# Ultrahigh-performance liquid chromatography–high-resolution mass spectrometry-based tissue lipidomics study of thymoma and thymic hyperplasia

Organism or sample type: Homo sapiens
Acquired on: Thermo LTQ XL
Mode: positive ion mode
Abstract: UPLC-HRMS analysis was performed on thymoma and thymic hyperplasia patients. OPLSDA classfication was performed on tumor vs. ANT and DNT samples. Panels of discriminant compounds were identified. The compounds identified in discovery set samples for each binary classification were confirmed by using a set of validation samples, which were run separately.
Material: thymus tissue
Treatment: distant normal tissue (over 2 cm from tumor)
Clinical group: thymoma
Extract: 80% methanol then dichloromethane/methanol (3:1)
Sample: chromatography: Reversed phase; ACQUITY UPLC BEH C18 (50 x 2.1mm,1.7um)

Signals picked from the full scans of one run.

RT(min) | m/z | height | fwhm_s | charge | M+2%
0.68 | 316.284 | 2.2e4 | 5 | - | -
0.68 | 814.516 | 1.9e4 | 11 | - | -
0.68 | 676.950 | 1.9e4 | 8 | 2 | -
0.68 | 712.454 | 1.6e4 | 7 | - | -
0.68 | 327.227 | 1.6e4 | 4 | - | -
0.68 | 515.004 | 1.5e4 | 5 | - | -
0.68 | 711.787 | 1.1e4 | 7 | - | -
0.68 | 752.441 | 1.0e4 | 5 | - | -
0.69 | 617.731 | 8.1e4 | 8 | 3 | -
0.69 | 544.355 | 5.5e4 | 4 | 3 | -
0.69 | 304.299 | 3.9e4 | 6 | - | -
0.69 | 647.081 | 3.8e4 | 11 | 1 | -
0.69 | 288.289 | 2.8e4 | 6 | - | -
0.69 | 809.033 | 2.5e4 | 6 | - | -
0.69 | 589.382 | 2.1e4 | 10 | - | -
0.69 | 474.285 | 1.6e4 | 16 | - | -
0.69 | 432.319 | 1.1e4 | 5 | - | -
0.71 | 256.263 | 7.2e4 | 4 | - | -
0.71 | 698.954 | 3.9e4 | 8 | - | -
0.71 | 875.057 | 3.0e4 | 6 | - | -
0.71 | 896.570 | 2.8e4 | 8 | - | -
0.71 | 344.220 | 2.4e4 | 12 | - | -
0.71 | 388.245 | 2.2e4 | 5 | - | -
0.71 | 689.451 | 2.0e4 | 4 | 2 | -
0.71 | 733.980 | 1.3e4 | 6 | - | -
0.71 | 776.990 | 1.3e4 | 5 | - | -
0.71 | 667.443 | 1.2e4 | 5 | - | -
0.71 | 800.512 | 9.8e3 | 6 | - | -
0.71 | 196.882 | 7.2e3 | 13 | - | -
0.71 | 196.722 | 6.7e3 | 16 | - | -
0.72 | 473.325 | 3.7e4 | 4 | 2 | -
0.72 | 928.617 | 2.4e4 | 4 | 1 | -
0.72 | 530.014 | 2.3e4 | 6 | - | -
0.72 | 495.338 | 2.3e4 | 4 | 2 | -
0.72 | 151.096 | 2.2e4 | 14 | - | -
0.72 | 530.231 | 1.9e4 | 6 | - | -
0.72 | 711.467 | 1.9e4 | 8 | 2 | -
0.72 | 517.352 | 1.6e4 | 7 | - | -
0.72 | 743.481 | 1.6e4 | 6 | - | -
0.72 | 667.425 | 1.6e4 | 5 | - | -
0.72 | 732.967 | 1.3e4 | 5 | 2 | -
0.72 | 646.148 | 1.2e4 | 4 | - | -
0.72 | 1138.726 | 1.1e4 | 5 | - | -
0.74 | 578.380 | 7.8e4 | 5 | 2 | -
0.74 | 565.372 | 6.7e4 | 5 | 2 | -
0.74 | 280.248 | 6.0e4 | 4 | - | -
0.74 | 884.590 | 4.8e4 | 5 | 1 | -
0.74 | 622.405 | 3.3e4 | 4 | 1 | -
0.74 | 196.802 | 3.3e4 | 8 | - | -
0.74 | 543.358 | 2.9e4 | 5 | 2 | -
0.74 | 460.309 | 2.5e4 | 13 | - | -
0.74 | 1094.702 | 2.4e4 | 5 | - | -
0.74 | 451.312 | 2.1e4 | 5 | 2 | -
0.74 | 797.554 | 1.9e4 | 8 | - | -
0.74 | 664.158 | 1.9e4 | 7 | - | -
0.74 | 644.419 | 1.7e4 | 5 | 2 | -
0.74 | 708.282 | 1.1e4 | 4 | - | -
0.74 | 415.249 | 8.9e3 | 7 | - | -
0.74 | 388.270 | 7.5e3 | 7 | - | -
0.75 | 514.357 | 6.1e4 | 5 | 2 | -
0.75 | 600.393 | 4.8e4 | 4 | 2 | -
0.75 | 536.368 | 2.9e4 | 5 | 2 | -
0.75 | 616.172 | 2.3e4 | 4 | - | -
0.75 | 558.382 | 2.0e4 | 6 | 2 | -
0.75 | 716.506 | 1.2e4 | 6 | - | -
0.75 | 565.360 | 1.0e4 | 8 | - | -
0.77 | 922.627 | 7.5e4 | 5 | 1 | -
0.77 | 1006.648 | 5.5e4 | 6 | 1 | 21
0.77 | 1050.674 | 3.5e4 | 5 | 1 | -
0.77 | 966.653 | 3.2e4 | 5 | 1 | -
0.77 | 411.357 | 2.3e4 | 8 | - | -
0.77 | 1010.679 | 2.1e4 | 5 | 1 | -
0.77 | 619.161 | 1.4e4 | 9 | 1 | -
0.77 | 170.066 | 1.3e4 | 6 | - | -
0.77 | 518.321 | 1.2e4 | 5 | - | -
0.78 | 448.318 | 5.5e4 | 5 | 2 | -
0.78 | 500.275 | 4.5e4 | 6 | - | -
0.78 | 446.302 | 3.6e4 | 5 | 2 | -
0.78 | 366.299 | 3.1e4 | 9 | - | -
0.78 | 678.210 | 2.3e4 | 7 | 1 | -
0.78 | 314.341 | 2.2e4 | 5 | - | -
0.78 | 400.166 | 1.9e4 | 4 | - | -
0.78 | 522.413 | 1.8e4 | 5 | - | -
0.78 | 298.180 | 1.7e4 | 4 | - | -
0.78 | 560.414 | 1.1e4 | 5 | - | -
0.78 | 584.397 | 1.0e4 | 4 | - | -
0.78 | 540.372 | 9.5e3 | 4 | - | -
0.78 | 965.802 | 7.9e3 | 5 | - | -
0.78 | 628.423 | 7.8e3 | 5 | - | -
0.78 | 241.453 | 6.4e3 | 5 | - | -
0.80 | 324.217 | 7.9e4 | 5 | 1 | -
0.80 | 476.276 | 6.3e4 | 5 | 1 | -
0.80 | 296.258 | 4.1e4 | 5 | - | -
0.80 | 205.086 | 3.1e4 | 4 | - | -
0.80 | 332.294 | 2.3e4 | 5 | - | -
0.80 | 516.386 | 1.9e4 | 5 | - | -
0.80 | 265.170 | 1.7e4 | 5 | - | -
0.80 | 332.330 | 1.5e4 | 5 | - | -
0.80 | 521.348 | 1.3e4 | 7 | - | -
0.80 | 799.335 | 1.1e4 | 4 | - | -
0.80 | 604.439 | 1.1e4 | 4 | - | -
0.81 | 389.111 | 4.9e4 | 5 | - | -
0.81 | 654.440 | 4.5e4 | 5 | 1 | -
0.81 | 472.361 | 3.5e4 | 5 | - | -
0.81 | 428.336 | 3.1e4 | 5 | - | -
0.81 | 341.316 | 2.2e4 | 5 | - | -
0.81 | 395.362 | 2.0e4 | 8 | - | -
0.81 | 316.320 | 1.7e4 | 6 | - | -
0.81 | 406.137 | 1.5e4 | 5 | - | -
0.81 | 314.268 | 1.3e4 | 12 | - | -
0.81 | 722.500 | 1.1e4 | 5 | - | -
0.81 | 766.528 | 1.0e4 | 6 | - | -
0.81 | 344.315 | 7.6e3 | 5 | - | -
0.81 | 390.109 | 7.6e3 | 4 | - | -
0.81 | 568.337 | 7.5e3 | 4 | - | -
0.83 | 370.331 | 7.0e4 | 6 | 1 | -
0.83 | 415.388 | 5.3e4 | 6 | 1 | -
0.83 | 384.310 | 2.7e4 | 6 | - | -
0.83 | 372.346 | 2.1e4 | 6 | - | -
0.83 | 678.475 | 2.0e4 | 4 | - | -
0.83 | 634.450 | 1.9e4 | 6 | 1 | -
0.83 | 322.274 | 1.8e4 | 5 | - | -
0.83 | 610.412 | 1.4e4 | 4 | - | -
0.83 | 352.305 | 1.2e4 | 12 | - | -
0.83 | 284.295 | 1.2e4 | 6 | - | -
0.83 | 434.286 | 8.8e3 | 5 | - | -
0.83 | 325.321 | 8.3e3 | 4 | - | -
0.83 | 429.367 | 7.1e3 | 7 | - | -
0.83 | 588.474 | 6.4e3 | 4 | - | -
0.84 | 413.373 | 6.5e4 | 6 | 1 | -
0.84 | 482.367 | 6.0e4 | 5 | 1 | -
0.84 | 370.330 | 4.3e4 | 8 | - | -
0.84 | 590.423 | 3.0e4 | 5 | - | -
0.84 | 343.331 | 2.9e4 | 6 | - | -
0.84 | 298.274 | 2.2e4 | 6 | - | -
0.84 | 418.351 | 2.0e4 | 5 | - | -
0.84 | 494.323 | 1.7e4 | 6 | - | -
0.84 | 524.271 | 1.3e4 | 5 | - | -
0.84 | 369.347 | 1.1e4 | 10 | - | -
0.86 | 424.305 | 7.6e4 | 6 | 1 | -
0.86 | 308.279 | 7.0e4 | 5 | - | -
0.86 | 379.247 | 6.3e4 | 6 | 1 | -
0.86 | 438.341 | 6.3e4 | 5 | 1 | -
0.86 | 368.315 | 6.2e4 | 5 | 1 | -
0.86 | 287.221 | 4.8e4 | 5 | - | -
0.86 | 324.289 | 4.6e4 | 6 | - | -
0.86 | 264.253 | 3.0e4 | 5 | - | -
0.86 | 332.279 | 2.8e4 | 5 | - | -
0.86 | 304.248 | 2.3e4 | 5 | - | -
0.86 | 452.275 | 2.3e4 | 6 | - | -
0.86 | 196.804 | 2.1e4 | 6 | - | -
0.86 | 1003.576 | 2.0e4 | 4 | 1 | -
0.86 | 298.347 | 1.4e4 | 5 | - | -
0.86 | 572.253 | 1.3e4 | 6 | - | -
0.86 | 247.227 | 1.1e4 | 5 | - | -
0.86 | 466.371 | 8.5e3 | 4 | - | -
0.88 | 394.315 | 5.9e4 | 5 | - | -
0.88 | 342.372 | 3.9e4 | 6 | - | -
0.88 | 979.574 | 3.6e4 | 5 | 1 | -
0.88 | 350.304 | 3.2e4 | 6 | - | -
0.88 | 444.403 | 2.1e4 | 6 | - | -
0.88 | 955.573 | 2.0e4 | 5 | 1 | -
0.88 | 776.568 | 1.9e4 | 5 | - | -
0.88 | 546.397 | 1.8e4 | 6 | 1 | -
0.88 | 594.470 | 1.5e4 | 6 | - | -
0.88 | 570.352 | 1.1e4 | 6 | - | -
0.88 | 820.594 | 1.1e4 | 4 | - | -
0.88 | 422.345 | 1.1e4 | 5 | - | -
0.88 | 385.349 | 7.5e3 | 14 | - | -
0.88 | 864.622 | 7.4e3 | 5 | - | -
0.88 | 530.286 | 7.0e3 | 6 | - | -
0.89 | 546.353 | 6.2e4 | 5 | 1 | -
0.89 | 688.518 | 3.6e4 | 5 | 1 | -
0.89 | 350.289 | 3.2e4 | 5 | - | -
0.89 | 814.615 | 3.2e4 | 3 | - | -
0.89 | 732.543 | 2.8e4 | 6 | - | -
0.89 | 378.320 | 1.6e4 | 4 | - | -
0.89 | 458.346 | 1.3e4 | 5 | - | -
0.89 | 548.254 | 1.2e4 | 6 | - | -
0.89 | 414.320 | 9.7e3 | 4 | - | -
0.89 | 523.243 | 8.6e3 | 5 | - | -
0.89 | 302.268 | 6.7e3 | 6 | - | -
0.89 | 920.265 | 5.8e3 | 7 | - | -
0.91 | 600.466 | 8.1e4 | 6 | 1 | -
0.91 | 644.491 | 4.5e4 | 6 | 1 | -
0.91 | 558.376 | 2.1e4 | 6 | - | -
0.91 | 320.258 | 2.0e4 | 6 | - | -
0.91 | 348.289 | 1.7e4 | 10 | - | -
0.91 | 322.295 | 1.5e4 | 5 | - | -
0.91 | 840.631 | 1.3e4 | 4 | - | -
0.91 | 507.269 | 1.1e4 | 4 | - | -
0.91 | 919.930 | 9.0e3 | 7 | - | -
0.91 | 576.327 | 8.6e3 | 7 | - | -
0.91 | 370.295 | 8.0e3 | 6 | - | -
0.91 | 727.476 | 7.2e3 | 14 | - | -
0.91 | 934.610 | 6.9e3 | 5 | - | -
0.91 | 466.292 | 5.5e3 | 4 | - | -
0.91 | 844.542 | 4.9e3 | 9 | 3 | -
0.91 | 948.615 | 4.5e3 | 7 | - | -
0.92 | 480.156 | 7.8e4 | 5 | 1 | 16
0.92 | 508.187 | 4.5e4 | 5 | - | -
0.92 | 463.129 | 3.6e4 | 5 | 1 | -
0.92 | 919.596 | 2.8e4 | 5 | - | -
0.92 | 371.362 | 1.7e4 | 11 | - | -
0.92 | 904.586 | 1.4e4 | 8 | 3 | -
0.92 | 860.579 | 6.5e3 | 8 | - | -
0.92 | 484.361 | 6.5e3 | 7 | - | -
0.94 | 353.351 | 5.0e4 | 5 | - | -
0.94 | 312.326 | 5.0e4 | 6 | 1 | -
0.94 | 860.561 | 4.6e4 | 6 | 3 | -
0.94 | 875.236 | 2.8e4 | 7 | 3 | -
0.94 | 344.315 | 2.6e4 | 5 | - | -
0.94 | 889.911 | 2.3e4 | 7 | 3 | -
0.94 | 674.460 | 1.9e4 | 5 | - | -
0.94 | 526.408 | 1.7e4 | 5 | - | -
0.94 | 427.424 | 1.6e4 | 5 | - | -
0.94 | 376.317 | 1.6e4 | 6 | - | -
0.94 | 934.270 | 1.4e4 | 4 | - | -
0.94 | 572.368 | 1.2e4 | 5 | - | -
0.94 | 654.329 | 1.1e4 | 6 | - | -
0.94 | 702.532 | 8.9e3 | 6 | - | -
0.94 | 530.310 | 8.7e3 | 6 | - | -
0.94 | 859.884 | 8.6e3 | 4 | - | -
0.94 | 658.507 | 8.4e3 | 6 | - | -
0.94 | 510.183 | 7.0e3 | 4 | - | -
0.94 | 873.898 | 6.5e3 | 4 | - | -
0.94 | 241.457 | 4.1e3 | 7 | - | -
0.95 | 845.885 | 4.2e4 | 7 | 3 | -
0.95 | 425.408 | 2.5e4 | 6 | - | -
0.95 | 374.301 | 2.4e4 | 5 | - | -
0.95 | 614.481 | 1.5e4 | 5 | - | -
0.95 | 890.596 | 1.1e4 | 8 | - | -
0.95 | 815.195 | 1.0e4 | 6 | 3 | -
0.95 | 344.352 | 9.6e3 | 4 | - | -
0.95 | 773.520 | 9.2e3 | 6 | - | -
0.95 | 524.296 | 9.2e3 | 5 | - | -
0.95 | 829.870 | 8.0e3 | 6 | 3 | -
0.95 | 800.516 | 7.8e3 | 9 | 3 | -
0.97 | 801.861 | 6.9e4 | 5 | 3 | -
0.97 | 816.535 | 5.6e4 | 6 | 3 | -
0.97 | 787.185 | 4.6e4 | 8 | 3 | -
0.97 | 831.209 | 3.9e4 | 6 | 3 | -
0.97 | 384.346 | 2.9e4 | 18 | - | -
0.97 | 832.224 | 1.5e4 | 7 | - | -
0.97 | 795.860 | 9.4e3 | 4 | - | -
0.97 | 781.849 | 7.3e3 | 7 | - | -
0.97 | 800.525 | 5.1e3 | 8 | - | -
0.98 | 326.305 | 7.8e4 | 5 | 1 | -
0.98 | 772.509 | 5.4e4 | 5 | 3 | -
0.98 | 454.291 | 4.1e4 | 6 | - | -
0.98 | 429.403 | 3.2e4 | 15 | 1 | -
0.98 | 570.455 | 3.0e4 | 5 | 1 | -
0.98 | 452.393 | 2.6e4 | 5 | - | -
0.98 | 751.830 | 2.0e4 | 7 | 3 | -
0.98 | 513.385 | 1.8e4 | 5 | - | -
0.98 | 1172.260 | 1.1e4 | 6 | - | -
0.98 | 1194.277 | 8.4e3 | 5 | 2 | -
0.98 | 1149.750 | 8.2e3 | 6 | 2 | -
0.98 | 666.431 | 7.6e3 | 5 | - | -
0.98 | 550.269 | 7.3e3 | 5 | - | -
0.98 | 1172.766 | 7.2e3 | 8 | - | -
0.98 | 785.841 | 7.1e3 | 7 | 3 | -
0.98 | 807.518 | 5.2e3 | 19 | - | -
1.00 | 534.450 | 5.8e4 | 5 | 1 | -
1.00 | 408.367 | 4.1e4 | 5 | - | -
1.00 | 526.429 | 3.5e4 | 6 | 1 | -
1.00 | 737.155 | 3.0e4 | 7 | 3 | -
1.00 | 445.366 | 2.6e4 | 5 | - | -
1.00 | 743.159 | 2.4e4 | 8 | 3 | -
1.00 | 446.419 | 2.0e4 | 5 | - | -
1.00 | 766.504 | 1.2e4 | 5 | 3 | -
1.00 | 771.499 | 1.1e4 | 6 | - | -
1.00 | 1127.734 | 1.1e4 | 8 | 2 | -
1.00 | 548.369 | 9.3e3 | 7 | - | -
1.00 | 742.150 | 7.0e3 | 7 | - | -
1.00 | 756.492 | 5.6e3 | 6 | - | -
1.02 | 482.403 | 4.5e4 | 6 | 1 | -
1.02 | 757.834 | 4.2e4 | 5 | 3 | -
1.02 | 322.274 | 3.9e4 | 5 | - | -
1.02 | 427.355 | 2.4e4 | 5 | - | -
1.02 | 713.808 | 1.5e4 | 7 | 3 | -
1.02 | 319.284 | 1.5e4 | 5 | - | -
1.02 | 1105.720 | 1.0e4 | 8 | 2 | -
1.02 | 1061.696 | 9.5e3 | 6 | 2 | -
1.02 | 485.357 | 8.7e3 | 5 | - | -
1.02 | 1075.202 | 6.8e3 | 7 | - | -
1.03 | 328.320 | 8.1e4 | 6 | 1 | -
1.03 | 350.305 | 6.9e4 | 5 | 1 | -
1.03 | 326.378 | 6.7e4 | 5 | 1 | -
1.03 | 722.480 | 4.2e4 | 7 | 3 | -
1.03 | 728.483 | 1.9e4 | 5 | 3 | -
1.03 | 1083.707 | 1.4e4 | 5 | 2 | -
1.03 | 1052.687 | 1.3e4 | 7 | 2 | -
1.03 | 313.273 | 6.7e3 | 7 | - | -
1.03 | 338.341 | 5.6e3 | 7 | - | -
1.05 | 438.377 | 5.7e4 | 5 | 1 | -
1.05 | 320.315 | 4.4e4 | 5 | - | -
1.05 | 1030.678 | 2.7e4 | 6 | 2 | -
1.05 | 275.258 | 2.5e4 | 5 | - | -
1.05 | 305.247 | 1.7e4 | 7 | - | -
1.05 | 1039.681 | 1.3e4 | 6 | 2 | -
1.05 | 510.353 | 8.9e3 | 9 | - | -
1.05 | 468.306 | 8.6e3 | 8 | - | -
1.05 | 330.299 | 8.3e3 | 8 | - | -
1.05 | 466.408 | 7.3e3 | 6 | - | -
1.05 | 804.602 | 6.5e3 | 5 | - | -
1.05 | 122.125 | 5.3e3 | 10 | - | -
1.05 | 829.530 | 4.9e3 | 17 | - | -
1.05 | 403.351 | 4.8e3 | 7 | - | -
1.05 | 432.287 | 4.1e3 | 13 | - | -
1.06 | 578.476 | 5.6e4 | 5 | 1 | -
1.06 | 394.352 | 5.1e4 | 6 | 1 | -
1.06 | 1008.664 | 4.4e4 | 5 | 2 | -
1.06 | 484.303 | 2.6e4 | 6 | 1 | -
1.06 | 506.322 | 1.5e4 | 7 | - | -
1.06 | 422.382 | 1.4e4 | 4 | - | -
1.06 | 401.408 | 1.1e4 | 6 | - | -
1.06 | 760.575 | 1.0e4 | 5 | - | -
1.06 | 297.290 | 9.4e3 | 6 | - | -
1.06 | 1017.668 | 9.3e3 | 4 | 2 | -
1.06 | 709.487 | 8.1e3 | 9 | 2 | -
1.06 | 429.367 | 7.9e3 | 6 | - | -
1.06 | 731.499 | 7.8e3 | 6 | 2 | -
1.06 | 628.753 | 5.6e3 | 8 | - | -
1.08 | 582.205 | 7.1e4 | 5 | 1 | 12
1.08 | 350.326 | 5.3e4 | 5 | 1 | -
1.08 | 467.277 | 2.5e4 | 8 | 1 | -
1.08 | 716.549 | 1.4e4 | 6 | - | -
1.08 | 325.321 | 1.2e4 | 6 | - | -
1.08 | 358.331 | 1.1e4 | 9 | - | -
1.08 | 651.438 | 6.2e3 | 4 | - | -
1.08 | 221.060 | 6.1e3 | 18 | - | -
1.08 | 753.513 | 5.6e3 | 7 | 2 | -
1.08 | 995.656 | 4.5e3 | 5 | 2 | -
1.10 | 314.341 | 5.9e4 | 5 | 1 | -
1.10 | 104.794 | 2.3e4 | 4 | - | -
1.10 | 378.357 | 1.5e4 | 6 | - | -
1.10 | 672.523 | 1.3e4 | 8 | 1 | -
1.10 | 687.473 | 1.0e4 | 9 | 2 | -
1.10 | 956.647 | 7.7e3 | 5 | 1 | -
1.10 | 658.440 | 6.5e3 | 8 | - | -
1.10 | 629.423 | 6.5e3 | 6 | - | -
1.10 | 711.503 | 5.1e3 | 5 | - | -
1.10 | 979.657 | 5.0e3 | 6 | - | -
1.10 | 830.036 | 3.4e3 | 13 | - | -
1.11 | 104.738 | 2.3e4 | 5 | - | -
1.11 | 628.497 | 1.7e4 | 6 | 1 | -
1.11 | 306.300 | 7.0e3 | 8 | - | -
1.11 | 667.476 | 6.8e3 | 6 | - | -
1.11 | 905.589 | 4.9e3 | 6 | 2 | -
1.11 | 927.600 | 4.8e3 | 5 | - | -
1.11 | 532.338 | 4.5e3 | 7 | - | -
1.11 | 883.573 | 4.4e3 | 6 | 2 | -
1.13 | 102.292 | 3.7e4 | 6 | - | -
1.13 | 102.348 | 3.7e4 | 6 | - | -
1.13 | 116.143 | 2.7e4 | 25 | - | -
1.13 | 102.404 | 1.5e4 | 4 | - | -
1.13 | 427.424 | 1.2e4 | 8 | - | -
1.13 | 934.626 | 1.0e4 | 7 | 2 | -
1.13 | 913.130 | 8.0e3 | 5 | - | -
1.13 | 890.088 | 5.9e3 | 6 | - | -
1.13 | 334.331 | 5.8e3 | 10 | - | -
1.13 | 909.565 | 4.0e3 | 5 | - | -
1.14 | 590.403 | 6.8e4 | 6 | 3 | -
1.14 | 584.471 | 2.1e4 | 6 | 1 | -
1.14 | 912.614 | 1.6e4 | 5 | 2 | -
1.14 | 665.461 | 1.5e4 | 7 | 2 | -
1.14 | 877.066 | 1.1e4 | 8 | - | -
1.14 | 957.144 | 8.7e3 | 8 | - | -
1.14 | 623.450 | 7.5e3 | 5 | - | -
1.14 | 817.537 | 4.6e3 | 10 | - | -
1.14 | 868.077 | 3.4e3 | 8 | - | -
1.16 | 436.341 | 4.8e4 | 17 | - | -
1.16 | 575.726 | 1.8e4 | 8 | 3 | -
1.16 | 363.309 | 1.5e4 | 5 | - | -
1.16 | 890.600 | 1.5e4 | 7 | 2 | -
1.16 | 645.465 | 9.3e3 | 4 | 2 | -
1.16 | 861.563 | 8.3e3 | 5 | 2 | -
1.16 | 890.617 | 6.5e3 | 4 | - | -
1.16 | 270.315 | 6.5e3 | 5 | - | -
1.16 | 375.365 | 6.4e3 | 11 | - | -
1.16 | 824.549 | 6.3e3 | 7 | - | -
1.16 | 786.004 | 6.0e3 | 14 | - | -
1.16 | 388.392 | 5.6e3 | 12 | - | -
1.16 | 697.954 | 5.0e3 | 12 | - | -
1.16 | 488.298 | 4.8e3 | 10 | - | -
1.16 | 808.020 | 4.4e3 | 8 | - | -
1.16 | 532.382 | 4.2e3 | 20 | - | -
1.16 | 294.982 | 3.7e3 | 8 | - | -
1.16 | 887.554 | 3.6e3 | 8 | - | -
1.16 | 329.236 | 3.5e3 | 8 | - | -
1.16 | 631.411 | 3.2e3 | 10 | - | -
1.16 | 653.926 | 2.8e3 | 21 | - | -
1.18 | 540.445 | 3.2e4 | 5 | 1 | -
1.18 | 868.588 | 1.8e4 | 6 | 2 | -
1.18 | 372.346 | 1.3e4 | 6 | - | -
1.18 | 643.448 | 1.1e4 | 11 | 2 | -
1.18 | 832.591 | 8.6e3 | 7 | 2 | -
1.18 | 839.553 | 7.6e3 | 8 | 2 | -
1.18 | 561.051 | 6.4e3 | 5 | 3 | -
